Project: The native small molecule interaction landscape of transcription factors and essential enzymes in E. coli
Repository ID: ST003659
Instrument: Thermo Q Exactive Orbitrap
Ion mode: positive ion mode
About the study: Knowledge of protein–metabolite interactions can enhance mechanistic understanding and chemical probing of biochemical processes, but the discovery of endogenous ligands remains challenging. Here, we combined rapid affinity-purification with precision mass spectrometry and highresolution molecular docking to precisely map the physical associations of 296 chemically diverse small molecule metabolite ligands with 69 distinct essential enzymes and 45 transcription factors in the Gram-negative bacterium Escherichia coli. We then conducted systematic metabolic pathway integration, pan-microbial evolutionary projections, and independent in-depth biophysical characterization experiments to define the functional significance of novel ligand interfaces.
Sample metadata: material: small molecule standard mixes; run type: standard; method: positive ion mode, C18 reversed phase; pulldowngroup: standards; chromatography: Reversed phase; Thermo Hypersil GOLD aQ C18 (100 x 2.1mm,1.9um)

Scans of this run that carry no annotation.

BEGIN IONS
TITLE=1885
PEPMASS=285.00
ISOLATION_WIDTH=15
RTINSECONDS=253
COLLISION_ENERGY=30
283.262 100
218.868 99
251.070 96
57.071 74
95.086 73
81.070 68
67.055 56
109.101 54
278.184 53
93.070 48
69.070 48
55.055 47
83.086 45
220.884 41
121.028 40
149.023 40
89.060 37
282.222 37
208.883 35
51.941 34
236.878 32
111.044 32
121.101 30
105.034 29
71.050 27
281.174 27
72.938 27
226.894 26
97.065 25
79.055 25
236.173 24
107.086 22
123.080 22
102.948 21
135.117 21
95.049 21
END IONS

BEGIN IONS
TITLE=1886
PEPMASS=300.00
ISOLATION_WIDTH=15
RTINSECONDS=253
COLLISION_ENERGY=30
228.065 100
57.071 61
221.117 52
237.112 40
85.029 40
295.190 31
209.117 27
101.024 26
218.868 25
182.060 23
83.086 17
81.070 16
109.101 16
175.111 15
121.101 15
239.128 14
95.086 14
229.068 13
193.121 13
69.071 13
181.049 13
293.174 11
299.162 11
51.941 10
139.112 10
210.055 10
93.070 10
93.037 10
191.107 10
226.893 9
123.081 9
105.070 9
105.034 9
107.086 9
133.101 9
137.060 9
END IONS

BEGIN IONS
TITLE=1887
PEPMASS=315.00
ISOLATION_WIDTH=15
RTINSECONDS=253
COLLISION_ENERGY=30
209.117 100
237.112 94
255.122 35
311.185 27
57.071 25
293.174 17
153.054 17
210.120 15
111.044 15
238.115 15
191.106 11
299.162 8
181.122 6
256.125 6
125.059 6
312.189 5
181.049 5
83.050 4
END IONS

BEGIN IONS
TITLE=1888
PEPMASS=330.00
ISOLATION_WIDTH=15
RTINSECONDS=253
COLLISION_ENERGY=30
93.037 100
325.291 34
75.027 27
98.984 26
105.034 13
57.071 12
95.016 10
81.070 9
326.295 9
95.086 8
121.101 8
109.101 7
218.869 7
69.070 7
119.086 6
51.941 6
55.055 6
93.070 6
182.096 6
123.080 6
308.899 6
89.060 6
94.036 6
174.991 5
67.055 5
83.086 5
105.070 5
277.104 4
215.070 4
97.102 4
133.101 4
123.116 4
107.086 4
121.029 4
125.096 4
97.065 4
END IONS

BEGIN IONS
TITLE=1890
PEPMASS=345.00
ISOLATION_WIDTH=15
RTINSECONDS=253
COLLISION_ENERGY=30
93.037 100
329.323 50
77.042 38
91.058 34
75.027 28
188.107 27
81.070 18
330.326 18
58.066 16
342.261 16
57.071 15
95.086 14
69.070 13
187.039 13
215.070 12
323.276 12
341.286 11
105.074 11
95.016 11
67.055 10
73.047 9
79.022 9
83.086 9
109.101 8
339.178 8
61.011 8
339.271 8
97.102 8
121.028 7
59.032 7
71.086 7
123.117 6
343.338 6
121.101 6
143.049 5
331.327 5
END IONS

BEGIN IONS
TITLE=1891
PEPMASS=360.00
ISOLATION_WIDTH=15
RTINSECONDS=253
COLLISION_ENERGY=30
93.037 100
57.071 76
81.070 49
95.086 47
105.034 40
75.027 36
67.055 34
109.102 29
295.190 29
69.071 29
121.101 26
123.080 23
353.192 23
97.065 22
55.055 22
359.141 21
93.070 21
267.195 20
323.276 20
119.085 19
79.055 18
266.983 17
83.086 16
317.172 16
239.127 16
109.065 15
90.948 15
85.029 15
107.086 14
327.051 14
83.050 13
174.091 13
51.941 12
111.081 12
107.052 12
95.016 12
END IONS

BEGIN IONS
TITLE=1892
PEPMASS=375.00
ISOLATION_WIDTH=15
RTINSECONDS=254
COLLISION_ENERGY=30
163.039 100
187.039 90
219.065 36
143.049 33
349.071 28
121.028 27
115.054 20
57.071 14
93.037 13
305.120 13
109.101 10
287.108 10
67.055 10
81.070 9
107.086 9
350.073 9
131.049 8
164.043 8
319.135 8
91.756 8
55.055 8
188.042 7
69.071 7
109.065 7
95.086 7
367.122 6
89.060 6
105.034 6
375.217 6
123.081 6
251.070 6
79.022 6
135.118 5
349.108 5
69.034 5
220.069 5
END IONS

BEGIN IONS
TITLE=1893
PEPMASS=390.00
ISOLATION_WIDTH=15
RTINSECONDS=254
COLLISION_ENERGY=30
149.023 100
57.071 33
71.086 24
383.115 22
167.034 20
83.086 13
95.086 13
97.065 11
109.102 11
81.071 11
281.048 11
123.081 10
327.052 10
69.071 10
367.119 10
150.027 9
121.101 9
55.055 9
67.055 8
365.105 8
119.086 8
71.050 8
133.101 8
121.029 8
107.086 8
93.070 8
85.029 7
85.065 7
389.192 7
89.060 7
105.070 7
233.737 7
72.938 7
385.132 7
196.185 6
290.129 6
END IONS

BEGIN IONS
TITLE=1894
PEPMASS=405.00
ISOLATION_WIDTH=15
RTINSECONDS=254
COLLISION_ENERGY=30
105.034 100
74.097 75
191.118 75
185.021 56
400.284 56
404.154 49
253.122 48
143.118 35
403.078 34
171.149 31
251.069 31
93.037 30
57.071 29
121.029 26
111.044 26
109.102 26
405.164 25
121.101 25
95.086 24
69.071 23
383.117 22
100.076 22
107.086 21
97.065 21
384.119 20
51.941 20
187.039 20
160.051 19
119.085 19
401.291 19
401.081 18
399.283 18
71.086 18
299.062 17
62.024 17
81.070 17
END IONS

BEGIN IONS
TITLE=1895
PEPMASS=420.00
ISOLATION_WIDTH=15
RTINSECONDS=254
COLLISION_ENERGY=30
149.023 100
71.086 93
57.071 60
85.102 47
290.128 42
119.086 36
418.175 17
105.034 16
127.148 16
121.028 12
291.131 12
175.039 12
91.761 10
173.070 9
251.071 9
293.173 8
279.063 8
123.080 8
135.044 8
89.060 7
336.803 7
95.086 7
121.102 7
72.090 7
109.102 7
83.086 6
69.070 6
97.065 6
167.035 6
99.598 6
150.026 6
91.055 6
79.055 6
345.708 5
107.050 5
207.091 5
END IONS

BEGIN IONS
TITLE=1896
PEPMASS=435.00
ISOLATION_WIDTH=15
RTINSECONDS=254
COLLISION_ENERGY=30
121.028 100
105.034 74
57.071 51
423.085 39
279.064 36
98.985 30
69.071 30
107.086 29
209.118 28
109.101 28
95.086 28
111.081 24
174.091 20
435.236 18
109.065 18
157.101 17
123.117 17
81.070 16
193.086 16
69.034 16
336.808 16
51.941 15
126.691 15
236.910 15
74.097 15
117.948 14
67.055 14
75.735 14
70.432 14
99.064 13
71.390 13
76.582 12
55.142 12
END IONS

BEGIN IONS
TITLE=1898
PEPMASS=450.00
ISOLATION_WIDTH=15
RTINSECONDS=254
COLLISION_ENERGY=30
428.133 100
149.023 57
445.159 56
57.071 30
429.137 21
105.034 21
336.802 18
446.161 16
154.050 15
107.086 15
81.070 14
83.050 14
123.080 13
71.086 13
79.055 11
439.841 11
449.151 10
93.037 10
267.065 10
121.101 10
98.060 10
125.096 10
95.086 9
201.055 9
393.089 9
189.555 9
69.071 8
167.034 8
69.034 8
109.102 8
93.070 8
74.228 8
82.765 8
128.176 7
END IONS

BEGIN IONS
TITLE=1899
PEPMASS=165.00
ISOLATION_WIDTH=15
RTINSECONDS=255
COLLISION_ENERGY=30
161.059 100
161.096 73
165.054 56
123.044 48
104.964 39
122.974 38
109.065 37
132.959 36
90.948 36
163.039 34
105.070 31
137.059 30
81.070 25
84.960 24
117.070 24
150.969 19
72.938 19
107.086 19
123.080 18
158.154 16
95.086 14
93.070 14
163.148 13
91.055 13
51.941 13
89.071 13
121.101 13
108.958 12
72.045 12
162.064 12
115.054 12
133.065 12
79.055 12
119.951 11
163.112 11
56.943 11
END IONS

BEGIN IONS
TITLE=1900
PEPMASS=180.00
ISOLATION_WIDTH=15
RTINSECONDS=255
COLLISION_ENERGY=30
150.951 100
105.034 87
152.966 71
132.959 70
180.102 64
95.086 64
168.961 59
163.977 59
159.013 56
134.956 55
51.941 53
119.951 53
121.101 50
79.022 49
81.070 49
174.091 47
107.049 45
107.086 44
61.011 43
69.071 42
123.080 41
93.070 40
177.956 39
83.086 39
102.948 36
55.055 34
90.948 34
72.938 31
131.085 31
67.935 31
173.078 30
163.148 29
179.106 29
109.102 28
149.023 27
57.071 27
END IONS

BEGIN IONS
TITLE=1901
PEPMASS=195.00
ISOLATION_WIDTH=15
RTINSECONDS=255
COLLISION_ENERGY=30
57.071 100
194.117 93
74.097 70
95.086 61
135.044 59
89.060 49
107.086 46
81.070 44
109.101 43
121.101 39
69.071 34
193.122 33
93.070 33
67.055 32
83.086 31
135.117 30
55.055 29
57.034 28
93.037 24
119.085 24
84.960 24
133.101 23
91.055 23
132.958 23
195.101 22
137.096 21
97.065 21
109.065 21
105.070 21
107.053 21
95.049 21
85.065 21
100.076 21
192.174 20
111.081 20
191.143 20
END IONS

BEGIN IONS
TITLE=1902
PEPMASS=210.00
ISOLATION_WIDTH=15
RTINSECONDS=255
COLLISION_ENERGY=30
209.153 100
57.071 61
209.118 48
203.107 44
81.070 44
141.000 43
95.086 37
95.049 34
107.086 31
69.070 27
67.055 27
202.963 26
93.070 25
158.027 25
161.096 25
121.101 24
83.086 24
207.138 24
109.101 23
55.055 21
93.037 19
123.080 17
105.070 17
150.951 17
149.133 16
111.044 16
79.055 16
177.956 15
119.085 15
196.956 15
57.034 15
97.065 15
83.050 15
149.096 15
135.117 14
153.055 14
END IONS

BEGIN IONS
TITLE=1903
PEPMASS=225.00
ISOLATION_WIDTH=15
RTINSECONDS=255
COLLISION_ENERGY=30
225.042 100
224.128 93
93.070 71
57.071 56
165.055 43
95.050 38
95.086 35
221.116 32
141.000 32
81.070 31
69.070 29
58.066 28
121.065 27
222.112 26
107.086 25
109.101 25
79.055 23
83.086 22
55.055 22
91.054 22
121.101 21
192.962 20
119.049 20
85.029 19
67.055 19
219.047 19
84.960 18
123.080 17
163.148 15
90.977 15
105.070 14
135.116 14
97.065 13
97.102 13
119.086 13
111.081 13
END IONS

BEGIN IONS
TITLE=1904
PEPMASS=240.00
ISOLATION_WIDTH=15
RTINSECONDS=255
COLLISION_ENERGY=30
58.066 100
239.070 81
57.071 56
209.117 54
226.893 50
81.070 42
123.117 30
95.086 27
237.079 22
121.101 21
69.070 21
93.037 19
208.883 19
107.086 19
83.086 18
67.055 17
93.070 16
153.054 16
55.055 15
218.868 14
109.101 14
135.080 14
240.072 13
111.044 13
97.065 13
235.169 13
89.060 13
163.148 12
72.938 12
221.117 11
191.107 11
235.133 11
79.055 11
51.941 10
97.102 10
119.086 10
END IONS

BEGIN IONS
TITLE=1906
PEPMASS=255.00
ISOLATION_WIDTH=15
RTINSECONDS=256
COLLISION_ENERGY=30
209.117 100
57.071 51
237.112 51
196.060 40
252.123 31
81.070 30
218.868 25
95.086 25
51.941 25
251.127 23
93.037 22
111.044 21
224.092 21
98.984 21
69.070 21
83.086 20
67.055 19
107.086 18
153.055 18
109.101 17
210.121 16
121.101 16
196.957 16
119.086 16
93.070 16
55.055 15
105.034 15
220.885 15
219.875 14
251.070 13
97.065 13
123.081 12
90.948 12
251.163 12
191.107 11
121.028 11
END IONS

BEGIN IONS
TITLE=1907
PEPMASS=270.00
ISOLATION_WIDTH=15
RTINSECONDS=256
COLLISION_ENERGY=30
57.071 100
265.179 93
107.049 37
218.868 25
95.086 18
209.117 17
266.183 15
69.070 14
235.169 14
81.070 14
83.086 13
267.156 13
109.101 12
119.085 12
267.196 12
51.941 12
121.101 11
236.879 10
55.055 10
219.872 9
133.101 9
71.086 9
93.070 9
97.101 8
93.037 8
67.055 7
107.086 7
159.117 7
179.107 7
123.044 6
251.200 6
220.884 6
161.096 6
219.175 6
97.065 6
79.055 6
END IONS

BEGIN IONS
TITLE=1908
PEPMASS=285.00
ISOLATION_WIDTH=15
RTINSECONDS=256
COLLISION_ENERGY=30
283.262 100
251.070 92
218.868 84
81.070 80
95.086 78
57.071 76
69.071 64
109.101 62
121.029 56
67.055 53
282.222 49
55.055 44
220.884 41
226.893 40
93.070 40
208.883 38
149.024 37
83.086 36
51.941 35
121.101 35
89.060 34
93.037 31
97.102 30
236.879 29
135.117 29
119.086 26
123.080 24
219.872 24
71.050 23
107.086 23
123.117 23
284.267 23
97.065 23
85.065 22
105.034 22
102.948 21
END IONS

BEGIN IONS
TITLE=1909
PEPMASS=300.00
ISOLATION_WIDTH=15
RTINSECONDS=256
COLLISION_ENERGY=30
221.117 100
57.071 80
85.029 77
295.191 63
101.024 48
239.128 37
193.122 33
83.086 31
175.112 25
133.101 23
218.868 22
228.065 22
139.112 21
137.059 18
81.070 17
165.055 16
161.096 16
121.101 16
237.111 16
95.086 15
119.085 15
249.184 14
267.196 14
69.071 14
109.101 13
73.029 13
222.121 13
296.193 13
179.106 12
277.180 12
93.037 12
55.055 12
137.096 11
123.081 11
93.070 10
203.106 10
END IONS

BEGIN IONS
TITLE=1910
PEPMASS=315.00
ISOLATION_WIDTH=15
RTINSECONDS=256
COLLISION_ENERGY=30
209.117 100
237.112 86
255.122 31
57.071 30
311.185 21
153.055 20
111.044 16
210.120 15
293.175 13
191.107 11
238.115 10
93.037 8
181.123 7
95.086 6
69.071 6
109.102 6
312.189 5
97.065 5
125.060 5
67.055 4
81.070 4
83.050 4
93.070 4
181.050 4
299.162 4
256.126 4
218.869 4
75.027 4
121.101 4
83.086 4
77.042 4
109.028 3
107.086 3
55.055 3
END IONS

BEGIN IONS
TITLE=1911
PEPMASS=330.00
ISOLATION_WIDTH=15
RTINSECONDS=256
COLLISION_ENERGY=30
93.037 100
325.291 40
75.027 26
98.984 15
326.294 11
81.070 11
95.016 11
57.071 10
182.096 10
218.868 10
95.086 9
109.101 8
123.080 8
107.050 8
107.085 7
67.055 6
89.060 6
69.070 6
317.105 6
121.101 5
94.036 5
93.070 5
55.055 5
97.065 5
95.034 5
133.086 5
83.086 4
109.065 4
174.992 4
330.335 4
97.101 4
133.101 4
105.034 4
308.900 4
79.055 3
105.070 3
END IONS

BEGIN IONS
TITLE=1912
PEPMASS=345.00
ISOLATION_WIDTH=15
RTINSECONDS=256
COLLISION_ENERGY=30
93.037 100
329.323 47
91.058 34
77.042 33
75.027 25
188.107 21
342.262 15
57.071 14
81.070 13
69.070 12
58.066 12
323.275 11
215.070 11
95.086 11
330.325 11
105.074 11
79.022 10
97.101 9
95.016 9
67.055 9
109.102 9
61.011 9
83.086 8
341.288 8
339.272 8
123.117 7
107.086 6
123.081 6
55.055 5
343.339 5
59.032 5
93.070 5
105.034 5
95.034 5
73.047 5
111.047 5
END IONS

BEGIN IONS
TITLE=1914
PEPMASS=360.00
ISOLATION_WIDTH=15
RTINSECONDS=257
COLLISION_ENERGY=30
93.037 100
57.071 54
295.188 47
95.086 36
81.070 30
69.070 28
317.172 28
67.055 23
109.101 23
123.080 22
105.034 22
93.070 21
75.027 20
83.086 20
133.101 19
221.117 18
107.085 17
123.117 17
179.106 16
79.055 15
95.016 15
109.065 14
121.029 14
266.981 14
121.101 14
359.139 13
165.091 13
119.085 13
137.059 13
97.065 12
339.271 12
90.977 12
193.122 11
107.052 11
85.065 11
51.941 11
END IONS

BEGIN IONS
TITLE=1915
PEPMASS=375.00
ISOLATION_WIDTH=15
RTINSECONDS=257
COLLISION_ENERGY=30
163.039 100
187.039 67
219.065 30
143.049 29
349.071 25
121.028 23
109.102 17
95.086 15
57.071 15
93.037 14
81.070 14
115.054 14
164.042 13
123.080 12
69.070 11
55.055 11
93.070 10
279.065 9
107.086 9
121.101 9
89.060 9
105.034 9
133.102 8
79.055 8
67.055 8
119.086 8
251.069 8
105.070 7
123.117 7
75.027 7
129.054 7
83.086 7
131.050 7
159.116 7
95.050 7
51.941 6
END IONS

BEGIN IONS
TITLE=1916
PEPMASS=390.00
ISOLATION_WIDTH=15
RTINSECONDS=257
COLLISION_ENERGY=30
149.023 100
57.071 26
71.086 22
119.086 17
69.071 15
81.070 13
167.034 13
95.086 12
109.101 11
97.065 10
93.037 10
367.120 9
107.086 9
89.060 9
83.086 8
150.027 8
51.941 7
317.353 7
123.080 7
93.070 7
91.055 6
116.071 6
105.034 6
147.117 6
109.065 6
55.055 6
200.699 6
159.117 5
125.096 5
67.055 5
82.717 5
128.449 5
79.035 5
261.026 5
97.102 5
163.112 5
END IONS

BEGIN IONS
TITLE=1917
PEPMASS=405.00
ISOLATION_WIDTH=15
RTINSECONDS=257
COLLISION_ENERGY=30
402.133 100
107.049 33
191.118 31
384.119 25
171.149 23
403.137 23
296.092 21
404.154 21
170.060 16
143.118 15
105.034 14
57.071 13
95.086 11
123.117 11
400.284 11
109.101 10
185.021 10
123.081 9
74.097 9
278.081 9
254.080 9
119.086 8
253.123 8
81.070 8
105.070 8
385.126 8
86.097 7
83.086 6
242.573 6
121.101 6
95.050 6
98.084 6
175.936 6
201.109 6
93.070 6
372.013 6
END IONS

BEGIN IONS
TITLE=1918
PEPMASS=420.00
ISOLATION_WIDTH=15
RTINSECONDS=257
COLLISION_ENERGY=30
119.086 100
149.023 13
71.086 11
120.089 10
85.102 7
57.071 6
415.211 5
END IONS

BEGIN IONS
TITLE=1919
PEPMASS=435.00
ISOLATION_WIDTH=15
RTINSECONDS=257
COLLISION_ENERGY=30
119.086 100
121.029 41
105.034 29
90.977 22
123.080 21
89.060 16
188.070 16
95.086 16
91.754 16
423.083 15
146.059 15
57.071 13
130.065 11
109.101 11
93.070 11
107.085 10
63.841 10
147.117 10
235.098 10
152.644 10
81.070 10
91.054 10
330.878 10
185.046 9
120.089 9
71.086 9
98.984 8
100.947 8
123.436 8
67.055 8
76.937 8
70.472 8
51.941 7
61.210 7
62.466 7
51.156 7
END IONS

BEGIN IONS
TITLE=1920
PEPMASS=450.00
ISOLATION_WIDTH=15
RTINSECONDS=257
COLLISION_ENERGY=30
428.133 100
445.160 60
149.024 56
105.034 38
447.132 36
119.086 26
429.137 25
57.071 22
446.162 20
226.893 15
97.065 15
252.076 15
135.080 15
444.156 14
321.076 14
410.124 12
300.065 12
95.086 12
98.061 12
107.086 11
109.102 11
240.077 11
105.071 11
83.050 10
123.080 10
85.102 10
165.032 10
448.129 10
251.518 10
209.117 10
196.085 10
141.794 9
253.083 9
83.086 9
448.574 9
210.803 8
END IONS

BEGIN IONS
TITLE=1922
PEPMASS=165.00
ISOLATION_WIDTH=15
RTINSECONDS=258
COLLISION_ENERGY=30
161.060 100
95.050 71
104.964 39
122.974 37
90.948 37
132.959 36
109.065 35
163.039 31
161.096 25
137.060 25
84.960 24
105.070 24
123.081 22
72.938 21
117.070 21
150.969 20
81.070 19
89.071 18
107.086 16
165.054 16
123.044 14
121.029 14
56.943 14
115.054 14
119.951 14
108.958 14
72.045 14
158.154 13
95.086 12
91.055 12
51.941 12
162.064 12
149.060 12
79.055 11
109.101 10
93.070 10
END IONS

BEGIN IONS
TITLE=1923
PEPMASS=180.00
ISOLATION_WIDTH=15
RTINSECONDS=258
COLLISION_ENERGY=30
150.951 100
152.967 66
168.962 65
132.959 62
134.956 58
105.034 57
163.977 52
95.086 46
149.023 44
51.941 43
79.022 43
159.013 43
123.080 42
119.951 42
121.101 38
81.070 37
107.086 37
174.091 36
177.956 32
90.948 32
61.011 31
109.101 30
102.948 29
69.070 29
83.086 28
93.070 28
67.936 27
137.096 27
119.086 27
72.938 27
83.930 24
173.079 24
180.101 24
57.071 24
179.106 23
91.055 23
END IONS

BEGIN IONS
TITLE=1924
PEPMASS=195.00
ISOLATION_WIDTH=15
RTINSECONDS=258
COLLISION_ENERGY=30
167.070 100
95.050 78
57.071 29
149.060 26
194.117 24
74.097 21
135.044 17
95.086 16
123.080 16
109.101 14
81.070 13
69.071 13
121.101 11
121.028 11
89.060 11
168.073 11
193.122 10
137.096 10
195.101 10
83.086 9
141.055 9
107.086 9
119.086 9
93.070 9
79.055 9
96.053 8
55.055 8
193.159 8
67.055 7
135.117 7
109.065 7
84.960 7
132.958 6
133.101 6
57.034 6
93.037 6
END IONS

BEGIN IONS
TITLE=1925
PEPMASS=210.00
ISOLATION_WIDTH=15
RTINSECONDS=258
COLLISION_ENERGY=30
207.138 100
209.153 42
57.071 31
141.000 28
95.086 21
202.964 21
81.070 20
158.027 19
209.116 18
95.049 18
67.055 16
107.086 15
109.101 15
208.141 15
177.956 14
93.070 14
121.101 14
69.071 14
123.081 12
55.055 12
93.037 12
192.961 11
150.951 10
97.065 10
83.086 9
133.101 9
147.117 9
109.065 9
119.086 9
196.956 9
163.977 8
71.050 8
85.065 8
152.967 8
191.972 8
111.044 8
END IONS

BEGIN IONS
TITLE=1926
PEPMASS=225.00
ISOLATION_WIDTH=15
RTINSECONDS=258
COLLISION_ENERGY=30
224.128 100
225.043 74
93.070 51
165.054 40
57.071 34
95.050 34
141.000 28
81.070 26
222.112 26
58.066 26
79.055 25
69.071 23
95.086 23
109.101 21
121.065 21
107.086 20
219.047 20
192.962 19
91.054 18
121.101 17
83.086 17
53.039 16
119.049 16
84.960 15
67.055 15
93.037 15
178.122 14
90.977 13
225.130 12
97.065 12
55.055 11
133.102 11
119.086 11
219.172 11
105.045 10
60.081 10
END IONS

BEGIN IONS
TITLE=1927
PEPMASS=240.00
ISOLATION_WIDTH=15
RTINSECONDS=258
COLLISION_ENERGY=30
58.066 100
239.070 94
57.071 51
226.893 45
81.070 36
123.117 31
235.096 27
239.162 26
95.086 25
191.107 22
209.117 18
237.079 18
235.168 17
93.037 15
208.883 15
107.086 14
240.074 14
218.868 14
89.060 14
121.101 13
67.055 12
69.071 12
83.086 12
236.878 11
55.055 11
109.102 10
93.070 10
135.080 10
237.147 10
51.941 10
133.101 9
72.938 9
111.044 9
235.132 8
79.055 8
221.117 8
END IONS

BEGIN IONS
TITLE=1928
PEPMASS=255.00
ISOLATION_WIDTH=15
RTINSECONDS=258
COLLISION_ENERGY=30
197.117 100
57.071 97
209.117 93
81.070 60
95.086 57
51.941 55
237.112 49
141.055 49
69.071 42
93.037 39
109.101 39
218.868 39
252.122 37
196.060 36
98.985 34
67.055 34
121.101 33
93.070 31
107.086 31
251.126 29
224.091 29
83.086 27
196.957 26
249.184 25
105.034 25
251.069 25
119.086 24
253.178 24
71.086 22
55.055 22
179.107 22
111.081 22
153.055 21
123.117 21
97.065 21
251.163 20
END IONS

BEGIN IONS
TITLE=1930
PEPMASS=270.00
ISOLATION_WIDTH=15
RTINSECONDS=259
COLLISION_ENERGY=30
57.071 100
265.179 76
107.049 66
218.868 57
95.086 33
81.070 29
69.071 28
51.941 27
109.101 24
83.086 23
268.054 22
119.086 20
236.878 20
219.874 19
209.117 19
67.055 18
93.071 17
93.037 17
107.086 15
55.055 15
71.086 14
121.102 14
123.117 14
220.885 14
266.183 12
123.044 12
105.070 12
97.101 12
159.117 12
79.055 11
85.102 10
267.157 10
135.117 10
123.081 10
267.195 10
149.133 9
END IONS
